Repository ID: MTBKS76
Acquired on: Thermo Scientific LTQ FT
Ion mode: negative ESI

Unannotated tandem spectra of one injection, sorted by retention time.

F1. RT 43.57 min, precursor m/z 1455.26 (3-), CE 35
1402.26(16.59);1404.86(16.13);1410.50(25.78);1411.44(21.86);1412.43(25.34);1413.49(28.03);1414.76(17.10);1416.22(46.70);1417.12(29.39);1418.13(20.68);1419.22(32.18);1420.25(21.77);1421.42(24.93);1422.55(35.84);1423.38(48.63);1426.60(19.46);1427.23(47.61);1428.10(77.15);1429.17(32.62);1432.25(36.55);1433.87(100.00);1434.77(32.01)

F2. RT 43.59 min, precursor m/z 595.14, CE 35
221.14(2.35);227.08(2.21);271.03(28.12);272.14(3.98);323.04(42.75);324.17(6.12);346.97(2.38);433.03(100.00);434.08(20.28);468.99(2.40);509.02(3.23);510.99(21.56);512.06(5.42);527.12(13.31);528.16(3.57);551.09(35.30);552.12(13.12);553.12(2.21)

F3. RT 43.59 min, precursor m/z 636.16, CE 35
207.00(9.76);270.09(4.74);271.16(2.30);287.03(100.00);304.10(7.50);306.07(3.63);347.74(33.47);348.95(11.72);475.04(2.35);515.13(2.41);588.65(4.14);589.57(5.43);590.51(2.56);592.88(2.97);612.68(2.71);614.16(3.04);617.46(3.90);619.40(2.06);625.63(3.15)

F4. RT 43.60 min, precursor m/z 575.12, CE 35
286.98(100.00);287.97(4.07);327.14(2.27);393.13(3.16);528.92(5.51);530.13(2.52);531.16(5.62);555.03(2.10)

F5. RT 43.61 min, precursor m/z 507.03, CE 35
218.92(3.91);286.96(100.00);287.94(7.03);460.93(3.40);462.06(2.16)

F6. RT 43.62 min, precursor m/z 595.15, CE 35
227.11(2.77);271.02(24.55);272.11(3.36);323.03(42.94);323.99(4.90);347.05(2.34);433.11(100.00);434.10(21.91);509.15(2.63);511.05(24.41);512.17(5.91);527.00(16.88);528.12(4.06);547.00(2.06);549.02(2.39);551.01(34.42);552.02(8.03)

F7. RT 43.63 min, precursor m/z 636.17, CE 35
206.99(21.40);270.05(11.96);271.12(2.52);287.05(100.00);288.17(3.30);304.10(14.39);306.13(14.11);347.19(2.96);347.89(51.90);348.96(6.38);474.48(2.92);515.04(8.83);568.78(3.98);575.10(2.01);588.79(2.21);590.73(3.10);591.61(2.39);593.27(2.74);612.54(2.92);614.74(2.26);617.21(6.14)

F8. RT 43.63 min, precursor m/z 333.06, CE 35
287.02(100.00);288.01(2.90)

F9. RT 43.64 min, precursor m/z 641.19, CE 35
207.04(2.35);225.13(9.23);267.03(49.73);268.01(5.36);271.01(21.08);272.10(2.69);309.16(3.98);350.94(3.21);368.99(100.00);369.97(10.83);479.33(2.00);594.11(3.59);595.12(2.83);597.03(2.17);618.37(3.81);619.35(2.02);623.09(2.39)

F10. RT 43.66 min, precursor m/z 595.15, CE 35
221.04(2.61);270.99(29.47);272.13(3.37);323.09(38.09);324.07(4.08);433.10(100.00);434.16(22.99);509.20(3.71);511.00(22.83);512.10(5.79);527.01(15.91);528.13(3.93);551.05(34.35);552.07(11.02)

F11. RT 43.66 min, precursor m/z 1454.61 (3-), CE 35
1402.35(24.96);1405.82(33.74);1408.12(30.15);1411.46(34.11);1412.65(40.84);1413.60(37.48);1415.97(63.77);1416.99(77.39);1417.85(26.05);1418.78(32.37);1420.92(27.88);1421.83(30.59);1422.69(45.34);1423.45(44.92);1426.49(94.14);1427.31(81.84);1428.23(100.00);1429.35(55.76);1432.75(60.01);1433.56(52.34);1434.29(84.23);1434.90(35.13)

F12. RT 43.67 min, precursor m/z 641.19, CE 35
225.00(9.48);267.01(60.11);268.13(5.68);271.01(20.43);271.91(2.27);309.05(4.59);351.02(2.51);369.07(100.00);370.13(13.16);594.48(3.03);617.94(2.16)

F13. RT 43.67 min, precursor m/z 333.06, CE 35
286.99(100.00);288.03(3.70)

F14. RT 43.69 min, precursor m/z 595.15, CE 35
221.07(4.11);227.04(2.89);271.05(22.78);272.08(3.67);323.08(47.58);324.12(5.88);347.05(2.02);433.10(100.00);434.10(25.10);469.20(2.55);509.20(3.05);510.22(2.31);511.10(23.67);512.02(6.77);527.00(19.18);528.09(4.88);546.92(5.03);551.02(36.84);552.03(11.05)

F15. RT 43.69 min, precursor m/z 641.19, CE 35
225.13(11.05);266.99(46.95);268.11(6.36);271.01(19.54);309.08(3.99);368.99(100.00);370.06(10.50);593.57(2.87);594.79(3.18);623.31(2.16)

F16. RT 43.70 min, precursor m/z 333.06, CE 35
287.00(100.00);288.10(3.22)

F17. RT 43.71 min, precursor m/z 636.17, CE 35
207.02(45.75);270.15(11.98);271.01(4.67);287.11(100.00);288.02(3.86);304.03(30.83);305.40(7.35);306.18(7.79);311.20(3.62);347.99(95.02);349.05(16.46);457.32(4.14);475.20(4.62);514.95(10.55);552.92(3.69);566.75(5.09);568.60(6.86);589.80(15.20);591.02(12.18);592.29(7.21);613.15(8.11);617.19(5.33)

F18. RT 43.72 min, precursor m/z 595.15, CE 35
221.05(2.34);227.14(2.07);270.99(27.27);272.07(4.44);286.96(2.24);323.04(44.73);324.21(6.32);433.02(100.00);434.04(21.91);469.02(2.33);501.07(2.66);509.02(3.20);511.03(19.04);512.15(5.76);524.86(2.56);527.03(14.47);528.17(3.91);546.83(4.54);547.84(2.39);548.97(6.37);551.06(32.01);552.20(10.89)

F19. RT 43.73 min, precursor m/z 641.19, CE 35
206.99(2.04);225.04(8.64);267.00(53.56);268.03(6.66);270.96(17.27);271.98(2.11);308.91(2.41);350.87(2.10);369.01(100.00);370.00(13.88);593.81(2.55);594.91(2.91);596.44(4.64)

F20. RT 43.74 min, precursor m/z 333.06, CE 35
286.91(100.00);287.94(3.11)

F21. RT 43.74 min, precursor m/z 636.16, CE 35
207.04(29.10);270.00(9.66);271.00(8.89);287.10(96.73);288.07(3.14);303.98(22.97);306.00(9.64);347.80(100.00);348.91(10.19);360.90(2.74);473.21(5.85);559.06(2.76);568.82(4.18);575.49(2.64);588.51(2.59);589.53(3.48);590.70(8.98);591.53(5.12);593.14(4.24);613.37(9.31);616.51(5.15);617.31(3.08)

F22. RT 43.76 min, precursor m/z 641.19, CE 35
225.08(7.61);267.05(47.14);268.02(7.02);271.08(18.77);308.97(2.40);369.04(100.00);369.92(12.63);479.15(3.76);593.81(2.23);595.15(3.07);621.28(2.19)

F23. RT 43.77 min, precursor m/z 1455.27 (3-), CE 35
1406.02(18.92);1407.04(15.36);1411.60(23.43);1412.49(20.26);1413.36(25.12);1416.19(34.42);1416.96(43.85);1417.79(30.86);1419.10(37.30);1420.17(25.22);1421.49(25.71);1422.58(100.00);1423.61(25.95);1426.39(40.94);1427.48(92.33);1428.44(48.97);1429.23(32.71);1432.24(21.53);1432.96(35.94);1433.86(78.42);1434.65(49.44);1437.48(18.42)

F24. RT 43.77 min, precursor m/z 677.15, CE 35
306.00(2.07);353.12(2.04);404.04(5.24);497.18(4.17);514.96(100.00);515.99(20.07);555.00(14.14);556.19(6.76);573.32(2.37);631.05(3.78);657.25(2.93);658.16(2.44)

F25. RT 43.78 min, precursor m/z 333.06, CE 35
274.84(2.10);286.98(100.00);287.99(4.54)

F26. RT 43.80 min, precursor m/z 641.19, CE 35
207.16(4.26);225.03(5.97);267.04(56.49);268.09(10.38);271.10(17.76);271.96(2.73);309.05(4.35);349.22(2.04);368.97(100.00);370.04(14.81);478.97(2.70);556.79(2.76);578.68(2.17);593.79(4.88);594.95(8.09);595.95(4.95);597.04(7.34);617.31(2.45);618.19(2.51);623.05(4.38)

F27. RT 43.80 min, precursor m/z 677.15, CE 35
306.08(2.08);353.07(2.59);404.01(3.24);496.92(4.44);515.02(100.00);516.14(25.39);555.04(6.51);573.12(4.73);574.26(2.08);629.68(2.90);630.88(2.17);657.39(2.98)

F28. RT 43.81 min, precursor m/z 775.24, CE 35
271.03(4.41);341.05(9.72);613.07(100.00);614.11(10.19);728.32(2.23);729.09(4.84);730.06(2.51);731.15(2.67)

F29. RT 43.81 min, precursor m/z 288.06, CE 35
124.95(3.56);150.91(100.00);151.98(7.34);218.90(18.77);220.88(12.61);269.10(2.90)

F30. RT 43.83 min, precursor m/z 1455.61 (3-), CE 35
1410.96(24.13);1411.86(33.69);1412.89(34.40);1413.60(18.42);1415.85(30.20);1416.45(27.12);1417.09(55.66);1418.24(28.08);1419.19(45.48);1420.11(18.42);1421.15(17.32);1422.16(56.59);1423.22(81.84);1426.65(58.94);1427.60(80.13);1428.43(50.83);1429.21(38.55);1432.04(39.65);1433.08(57.23);1434.00(100.00);1434.97(63.96);1437.56(30.49)

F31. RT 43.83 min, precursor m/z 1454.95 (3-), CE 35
1096.25(20.98);1404.63(20.15);1406.77(24.17);1410.97(18.79);1412.16(50.88);1413.11(26.34);1415.99(52.88);1416.75(53.66);1418.52(38.96);1419.45(24.72);1421.51(25.78);1422.34(49.61);1423.31(63.33);1425.86(26.88);1426.76(62.45);1427.52(100.00);1428.77(76.61);1432.05(25.29);1432.67(24.56);1433.33(78.71);1434.13(97.22);1437.67(24.44)

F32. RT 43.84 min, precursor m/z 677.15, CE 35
496.96(4.10);514.98(100.00);516.04(23.58);554.91(4.20);573.30(3.58);657.10(2.42)

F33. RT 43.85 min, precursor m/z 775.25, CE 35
271.14(5.53);341.12(8.42);613.00(100.00);614.07(9.34);726.95(2.97);728.29(4.98);729.08(5.83);730.22(3.47)

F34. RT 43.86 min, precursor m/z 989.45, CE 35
741.11(12.40);779.97(12.41);811.20(14.17);834.25(13.01);859.63(13.62);869.54(19.71);899.45(19.23);900.50(18.43);901.16(47.71);912.30(13.16);928.77(21.24);941.98(28.88);942.63(14.22);943.31(100.00);944.39(50.15);945.19(55.71);946.04(22.24);958.60(19.52);964.79(14.64);967.99(26.66);971.17(17.97);972.01(14.36)

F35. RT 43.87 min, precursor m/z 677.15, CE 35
353.10(2.98);497.04(2.28);515.01(100.00);516.05(24.28);573.22(2.86)

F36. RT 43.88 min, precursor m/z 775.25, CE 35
271.10(5.52);341.12(11.93);503.05(4.27);613.03(100.00);614.00(10.39);727.23(3.80);728.73(6.52);730.01(4.83);731.04(3.61);735.19(2.06);752.65(2.12);757.11(2.59)

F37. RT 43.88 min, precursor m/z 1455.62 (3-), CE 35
1402.35(22.41);1406.06(26.25);1407.60(23.19);1411.27(29.71);1412.63(46.26);1413.70(30.49);1415.02(28.93);1416.35(66.89);1417.18(40.99);1418.42(30.15);1421.23(30.05);1422.49(56.88);1423.42(40.84);1426.78(50.20);1427.81(100.00);1428.72(46.22);1429.66(31.15);1432.44(31.10);1433.44(63.53);1434.20(57.13);1434.88(35.89);1437.73(42.02)

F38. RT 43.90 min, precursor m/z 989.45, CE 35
682.32(11.33);690.42(8.30);695.33(14.32);767.37(9.96);779.95(11.63);781.03(14.38);783.41(9.03);805.23(9.50);808.90(9.33);838.27(10.06);900.26(25.83);926.65(10.26);940.99(12.95);942.17(51.71);943.18(100.00);944.06(17.52);945.04(43.60);946.28(12.10);958.28(10.56);967.28(9.92);969.49(18.14);971.33(8.44)

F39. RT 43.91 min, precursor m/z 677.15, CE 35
353.04(3.35);496.88(3.85);515.02(100.00);516.02(23.00);617.18(2.06)

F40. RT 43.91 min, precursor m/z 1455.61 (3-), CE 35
1405.38(23.51);1407.68(17.61);1409.85(20.62);1411.17(27.42);1412.70(20.45);1413.44(28.27);1415.42(19.37);1416.41(45.95);1417.27(36.82);1419.09(39.11);1420.94(18.40);1422.04(52.78);1422.78(21.18);1423.40(36.06);1426.44(39.58);1427.56(100.00);1428.62(61.23);1429.51(19.51);1432.17(40.06);1432.97(27.12);1433.79(80.91);1434.63(48.17)

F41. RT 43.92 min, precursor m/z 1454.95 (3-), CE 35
1408.23(20.87);1411.79(21.02);1412.56(28.10);1413.34(22.40);1416.28(68.36);1417.06(41.46);1418.52(37.48);1419.47(36.55);1420.56(24.98);1421.61(30.57);1422.26(35.57);1423.08(74.27);1424.00(22.92);1426.49(78.96);1427.62(100.00);1428.73(61.47);1429.48(22.14);1432.03(55.52);1433.23(58.40);1433.97(79.64);1434.69(69.82);1437.40(24.87)

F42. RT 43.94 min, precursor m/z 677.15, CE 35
352.99(4.17);496.86(4.05);515.00(100.00);516.11(25.98);635.24(2.16)

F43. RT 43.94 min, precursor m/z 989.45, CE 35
779.63(20.95);780.35(19.42);825.41(17.00);827.35(17.59);886.92(16.42);898.83(17.13);899.75(15.73);901.31(15.34);907.18(18.91);911.42(18.41);912.77(16.38);915.82(24.74);927.20(13.50);941.63(73.24);942.46(20.20);943.20(100.00);944.25(50.63);945.11(62.01);946.17(24.38);966.98(20.26);969.25(21.15);970.16(13.71)

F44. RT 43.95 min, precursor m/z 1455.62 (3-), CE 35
1407.45(19.42);1412.18(23.10);1413.97(23.66);1415.53(23.49);1416.55(63.96);1417.52(38.01);1418.53(22.50);1419.47(22.20);1421.65(29.98);1422.43(43.70);1423.08(33.37);1423.89(26.61);1425.85(22.67);1426.76(56.40);1427.80(67.19);1428.65(33.91);1429.48(30.54);1432.73(38.79);1433.38(27.08);1434.17(100.00);1435.34(28.08);1437.88(21.73)

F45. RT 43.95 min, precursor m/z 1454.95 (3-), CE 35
1405.42(17.71);1406.18(17.44);1407.22(16.75);1410.59(14.50);1411.77(19.43);1413.14(37.18);1415.88(47.73);1416.72(60.25);1417.71(20.69);1418.60(15.42);1419.33(27.88);1421.34(28.66);1422.50(81.35);1423.38(33.94);1426.47(45.92);1427.64(89.31);1428.65(26.64);1429.39(25.76);1431.76(20.45);1432.72(38.96);1433.56(100.00);1434.42(71.44)

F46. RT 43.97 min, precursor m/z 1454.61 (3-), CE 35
1405.25(18.27);1406.13(17.77);1407.73(26.98);1411.11(19.91);1412.06(43.70);1413.08(37.40);1416.37(78.12);1417.36(55.42);1418.45(32.15);1419.55(33.98);1421.55(25.93);1422.61(100.00);1423.47(56.01);1426.18(45.21);1427.18(67.14);1428.15(79.20);1429.04(42.68);1432.49(48.49);1433.53(80.18);1434.32(88.23);1435.28(20.47);1437.38(24.57)

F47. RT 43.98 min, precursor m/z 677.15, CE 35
353.08(2.84);497.09(3.52);514.97(100.00);516.12(21.64)

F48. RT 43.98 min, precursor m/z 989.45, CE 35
640.79(10.18);695.19(21.11);768.39(11.33);780.05(34.35);853.19(12.48);894.75(11.44);897.29(12.29);900.33(12.02);901.45(15.47);909.97(16.54);920.76(11.59);941.08(22.90);942.00(25.32);943.08(100.00);944.09(22.45);944.90(37.57);945.53(17.05);953.49(11.35);959.47(11.26);965.52(12.27);967.14(10.75);971.98(19.75)

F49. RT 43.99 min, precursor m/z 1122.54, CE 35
1076.22(100.00)

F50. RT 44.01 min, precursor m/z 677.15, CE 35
353.04(3.45);496.96(4.39);515.02(100.00);516.08(26.05);658.85(2.22)

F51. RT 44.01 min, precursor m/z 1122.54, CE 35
1076.22(100.00);1077.27(2.83)

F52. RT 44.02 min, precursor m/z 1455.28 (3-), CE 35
1402.02(32.79);1409.87(38.21);1411.08(37.33);1412.83(33.52);1413.64(34.62);1416.23(82.47);1417.53(42.87);1418.53(53.76);1419.39(35.50);1420.38(34.45);1421.26(39.14);1421.89(56.10);1422.71(92.82);1423.47(63.57);1426.77(88.48);1427.79(91.70);1428.63(34.86);1429.42(46.41);1432.56(45.73);1433.29(69.97);1433.91(100.00);1434.66(54.69)

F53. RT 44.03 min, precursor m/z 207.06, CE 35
73.87(26.46);138.97(2.93);143.25(2.13);161.06(23.14);162.01(2.98);162.93(12.50);163.82(2.02);173.00(100.00);174.07(12.62);189.01(10.28);207.11(2.04)

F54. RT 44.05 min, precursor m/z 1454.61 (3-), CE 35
1395.96(16.49);1401.49(16.44);1407.28(19.98);1410.48(18.55);1411.90(19.51);1412.74(23.34);1413.67(24.10);1415.84(19.87);1416.59(51.37);1417.37(50.34);1418.77(30.10);1421.55(29.13);1422.46(53.42);1423.34(49.54);1426.26(21.50);1427.12(77.20);1428.12(60.06);1429.13(33.94);1432.72(45.17);1433.77(100.00);1434.79(48.46);1437.48(23.02)

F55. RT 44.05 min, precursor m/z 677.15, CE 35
497.04(3.90);515.03(100.00);516.14(21.26);631.04(3.14);635.36(2.31);657.33(2.68)

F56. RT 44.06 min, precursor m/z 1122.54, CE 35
961.16(2.30);1076.18(100.00);1077.33(2.57)

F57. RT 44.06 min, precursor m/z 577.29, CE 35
533.22(100.00);534.21(5.82)

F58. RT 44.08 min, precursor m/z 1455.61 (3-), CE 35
1401.88(38.79);1405.65(23.44);1407.51(33.52);1412.82(29.66);1415.87(31.40);1416.61(55.71);1417.48(40.01);1418.42(26.64);1419.12(27.93);1420.30(28.59);1422.12(47.36);1423.06(63.48);1423.87(26.03);1426.33(59.08);1427.15(66.50);1427.82(65.33);1428.85(61.52);1429.69(26.39);1432.16(39.94);1433.34(100.00);1434.27(52.25);1435.06(51.90)

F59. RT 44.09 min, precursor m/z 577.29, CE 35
533.19(100.00);534.23(4.99)

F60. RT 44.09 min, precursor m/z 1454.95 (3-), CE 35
1402.07(28.86);1405.75(32.30);1411.24(16.94);1412.20(33.45);1413.20(18.92);1415.69(46.31);1416.69(60.64);1417.59(25.95);1419.17(23.90);1420.61(22.92);1421.72(29.93);1422.52(51.32);1423.42(41.28);1425.85(24.58);1426.76(63.04);1427.79(87.89);1428.61(43.55);1429.56(33.59);1432.32(35.86);1433.40(100.00);1434.38(76.07);1437.48(15.88)

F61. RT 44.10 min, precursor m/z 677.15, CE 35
497.07(3.31);514.97(100.00);516.11(23.32);629.97(2.69);631.04(2.81)

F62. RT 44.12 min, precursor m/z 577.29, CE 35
533.21(100.00);534.25(5.99)

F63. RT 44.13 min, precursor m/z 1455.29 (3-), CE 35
1410.80(24.18);1411.86(37.70);1413.34(35.47);1415.57(33.30);1416.47(96.88);1417.35(31.03);1418.19(39.11);1419.22(49.76);1420.14(42.29);1421.59(53.47);1422.68(94.43);1423.63(51.95);1426.19(57.57);1426.94(44.90);1427.67(100.00);1428.39(58.54);1429.15(39.79);1432.33(55.96);1433.12(55.62);1433.89(96.53);1434.62(79.64);1437.77(24.99)
